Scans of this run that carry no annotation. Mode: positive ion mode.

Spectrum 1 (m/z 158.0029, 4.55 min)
**>50%** 106.9922,125.0026
**15-50%** 55.9351,78.9975,97.0079,115.9642,117.9596,128.9508
**<15%** 72.9376,74.9380,76.9335,88.9688,90.9481,102.0917,107.9507,114.9717,117.9350,130.0079,133.9745,135.9453,146.9612,153.9557

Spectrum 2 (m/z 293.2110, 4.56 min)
**>50%** 151.1117
**15-50%** 67.0548,71.0861,81.0703,93.0702,95.0495,95.0859,107.0857,133.1013,163.1116
**<15%** 55.0549,69.0704,79.0547,83.0861,91.0546,99.0808,109.1011,119.0858,121.1013,149.0963,177.1274,293.2094

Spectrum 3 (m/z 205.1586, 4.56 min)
**>50%** 81.0703,105.0703,123.1170,145.1011,175.1480,187.1479,205.1584
**15-50%** 83.0495,93.0701,95.0858,107.0858,109.1013,113.9641,119.0858,121.1013,131.0854,133.1013,135.1167,147.1169,149.1322,159.1168,173.1324

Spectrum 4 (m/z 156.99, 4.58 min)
**>50%** 106.9922,115.9642,125.0026
**15-50%** 74.9380,78.9975,97.0079
**<15%** 72.9377,73.0289,92.9485,102.0916,110.0715,113.9638,126.9554,130.0079,133.9746

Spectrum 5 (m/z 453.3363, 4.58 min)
**>50%** 81.0702,95.0859,107.0858,109.1013,119.0856,121.1012,133.1011,145.1011,159.1166,187.1482,189.1636,201.1635
**15-50%** 93.0703,105.0701,123.1170,135.1168,147.1169,161.1322,173.1325,175.1480,213.1637,215.1795

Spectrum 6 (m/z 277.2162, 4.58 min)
**>50%** 81.0703,93.0702,95.0859,107.0857,121.1012,135.1167
**15-50%** 55.0549,67.0548,69.0705,71.0862,79.0546,83.0860,91.0546,105.0702,109.1014,119.0858,133.1010,145.1010,147.1165,149.1322,161.1326,277.2160

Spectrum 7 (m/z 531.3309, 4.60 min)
**>50%** 57.0709,65.9022,65.9071,95.0859,107.0856,109.1017,119.0857,121.1020,161.1322,194.8436,244.9913,351.7704
**15-50%** 67.9953,125.0965,143.0866,452.6506

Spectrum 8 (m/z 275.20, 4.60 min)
**>50%** 105.0701,119.0856,133.1012,147.1168,275.1999
**15-50%** 55.0548,67.0548,69.0703,81.0702,83.0859,91.0545,93.0704,95.0858,107.0858,121.1012,131.0858,145.1009,149.0960,159.1165,161.1324,173.1322,257.1885

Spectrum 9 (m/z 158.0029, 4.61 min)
**>50%** 106.9922,125.0026
**15-50%** 55.9351,78.9975,97.0079,115.9642,117.9596,128.9508
**<15%** 72.9377,74.9381,76.9335,88.9688,90.9480,92.9486,102.0916,107.9506,130.0079,133.9747,135.9453,135.9696,146.9612,153.9558

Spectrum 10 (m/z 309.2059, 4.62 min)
**>50%** 113.0599
**15-50%** 81.0702,85.0652,95.0496,109.0652,135.0808
**<15%** 55.0548,57.0342,65.9070,67.0548,69.0705,71.0497,93.0702,95.0860,105.0701,107.0857,109.1016,111.0809,119.0856,131.0856,291.1950,309.2050

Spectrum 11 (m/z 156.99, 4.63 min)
**>50%** 106.9922,115.9642,125.0026
**15-50%** 74.9381,78.9975,97.0079
**<15%** 92.9485,102.0917,110.0717,126.9555,130.0078,133.9746

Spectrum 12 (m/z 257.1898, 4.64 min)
**>50%** 161.0960,173.0960
**15-50%** 69.0705,97.1015,121.0648,147.0804,159.0803,175.1117,187.1116,201.1273,257.1899
**<15%** 55.0549,57.0706,81.0704,83.0859,95.0859,135.0803,145.1009,159.1169,174.0993,199.1484,215.1430

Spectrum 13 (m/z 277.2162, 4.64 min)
**>50%** 67.0548,79.0548,81.0704,93.0702,107.0858,121.1013
**15-50%** 57.0706,69.0704,71.0861,83.0861,85.0654,91.0546,95.0859,105.0703,109.1012,119.0858,133.1013,135.1168,147.1166,149.1323,235.1689,277.2153

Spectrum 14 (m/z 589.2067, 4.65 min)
**>50%** 189.0544
**15-50%** 137.0596,161.0595,175.0752,205.0494,297.1117
**<15%** 151.0753,163.0753,177.0547,177.0904,189.0905,190.0575,201.0536,203.0701,247.0597,265.0856,283.1329,285.1119,293.1177,297.1485,309.1123,325.1426

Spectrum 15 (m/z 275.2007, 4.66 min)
**>50%** 81.0703,105.0702,119.0857,133.1012,147.1168,275.2003
**15-50%** 55.0550,67.0549,69.0705,91.0546,93.0702,95.0858,107.0857,109.1015,121.1010,131.0856,135.0806,145.1010,149.0958,159.1170,161.1328,173.1323

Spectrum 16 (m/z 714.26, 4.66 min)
**>50%** 177.0545
**15-50%** 145.0284,178.0577
**<15%** 117.0336,131.0492,137.0595,146.0319,189.0545

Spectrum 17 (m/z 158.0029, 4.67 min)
**>50%** 106.9922,125.0026
**15-50%** 55.9351,78.9975,97.0079,115.9642,117.9596,128.9508
**<15%** 72.9377,74.9381,76.9335,88.9688,90.9481,92.9485,102.0917,107.9507,114.9718,133.9746,135.9453,135.9698,146.9612,153.9558

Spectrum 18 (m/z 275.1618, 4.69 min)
**>50%** 81.0704,105.0701,107.0858,119.0856,133.1012,147.1165,159.1165
**15-50%** 67.0548,69.0705,79.0547,83.0859,91.0548,93.0701,95.0859,109.1014,121.1013,131.0856,135.0799,145.1008,149.0958,173.1324,275.1626

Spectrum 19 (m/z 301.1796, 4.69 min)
**>50%** 301.1795
**<15%** 69.0704,95.0858,97.0652,99.0807,109.1016,123.1169,131.0855,133.1011,137.0959,145.1009,149.0595,151.1116,175.1116,189.0904,199.1116,215.1058,227.1425,240.2313,241.1583,243.1389,255.1745

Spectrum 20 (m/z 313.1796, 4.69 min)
**>50%** 149.0596
**15-50%** 69.0340,93.0702,121.0649,149.0960
**<15%** 69.0705,81.0703,91.0546,95.0857,105.0701,107.0858,109.0650,109.1013,163.1115,164.1193,175.0751,183.1162,189.1275,197.1323,211.1114,225.1273,267.1746

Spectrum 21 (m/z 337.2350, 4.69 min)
**>50%** 337.2344
**<15%** 69.0703,71.0949,95.0857,107.0860,109.1012,119.0856,121.1016,295.9056

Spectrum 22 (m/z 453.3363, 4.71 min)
**>50%** 119.0856,159.1167,187.1482,189.1634,201.1636,205.1588
**15-50%** 81.0703,95.0858,105.0701,107.0858,109.1014,121.1014,131.0856,133.1011,135.1165,145.1010,147.1169,161.1327,173.1326,175.1476,177.1633,199.1478

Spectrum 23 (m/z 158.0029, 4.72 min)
**>50%** 106.9922,125.0026
**15-50%** 55.9351,78.9975,97.0080,115.9643,117.9597,128.9508
**<15%** 72.9377,74.9381,76.9335,88.9689,90.9481,92.9485,102.0916,107.9506,130.0078,133.9746,135.9454,135.9698,146.9613,153.9557

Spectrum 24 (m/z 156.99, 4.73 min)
**>50%** 106.9922,115.9643,125.0026
**15-50%** 74.9381,78.9975,97.0079,133.9746
**<15%** 92.9485,102.0916,113.9637,126.9555,130.0079,142.0776

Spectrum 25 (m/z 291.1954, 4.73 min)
**>50%** 81.0703,119.0858,291.1941
**15-50%** 55.0549,57.0705,67.0549,69.0705,79.0548,91.0546,93.0704,95.0495,95.0860,105.0703,107.0494,107.0857,109.1016,121.1015,135.0808,145.1008,147.0806,149.0963,163.1118

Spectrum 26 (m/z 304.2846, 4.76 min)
**>50%** 60.0450,256.2632,304.2845
**15-50%** 56.0502,74.0606,122.0813
**<15%** 57.0705,58.0658,67.0549,69.0703,71.0861,81.0703,86.0605,88.0762,93.0701,95.0861,109.1012,118.0864,121.1013,257.2669,268.2638,286.2743

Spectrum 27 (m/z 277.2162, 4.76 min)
**>50%** 81.0704,93.0702,107.0858,135.1167
**15-50%** 55.0550,67.0548,69.0704,71.0861,79.0547,83.0857,91.0546,95.0860,105.0701,109.1015,119.0859,121.1013,133.1011,147.1169,149.1325,161.1330,235.1689,277.2160

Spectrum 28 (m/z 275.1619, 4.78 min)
**>50%** 105.0701,119.0857,133.1011,147.1166
**15-50%** 67.0547,69.0704,79.0546,81.0704,83.0861,91.0546,93.0704,95.0859,107.0858,109.1015,121.1013,131.0859,135.1170,145.1010,149.0963,159.1171,173.1325,229.1945

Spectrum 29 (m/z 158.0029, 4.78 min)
**>50%** 106.9922,125.0026
**15-50%** 55.9351,78.9975,97.0079,115.9643,117.9596,128.9508
**<15%** 72.9377,74.9380,76.9335,88.9688,90.9481,92.9485,102.0917,107.9508,130.0081,133.9747,135.9454,135.9699,146.9612,153.9557

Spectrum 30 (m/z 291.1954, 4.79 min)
**>50%** 81.0704,93.0702,95.0859,107.0859,123.0440,273.1844,291.1955
**15-50%** 55.0549,67.0548,71.0860,79.0546,95.0494,105.0702,107.0491,109.1013,119.0855,121.1009,133.1011,135.0805,145.1007,147.0802,149.0960

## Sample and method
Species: Euphorbiaceae
MS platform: Q-Exactive Plus
Preparation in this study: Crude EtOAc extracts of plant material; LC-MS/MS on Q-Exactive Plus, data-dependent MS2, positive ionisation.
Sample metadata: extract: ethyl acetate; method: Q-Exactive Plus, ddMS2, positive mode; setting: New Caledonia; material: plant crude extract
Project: New Caledonian Euphorbiaceae part2
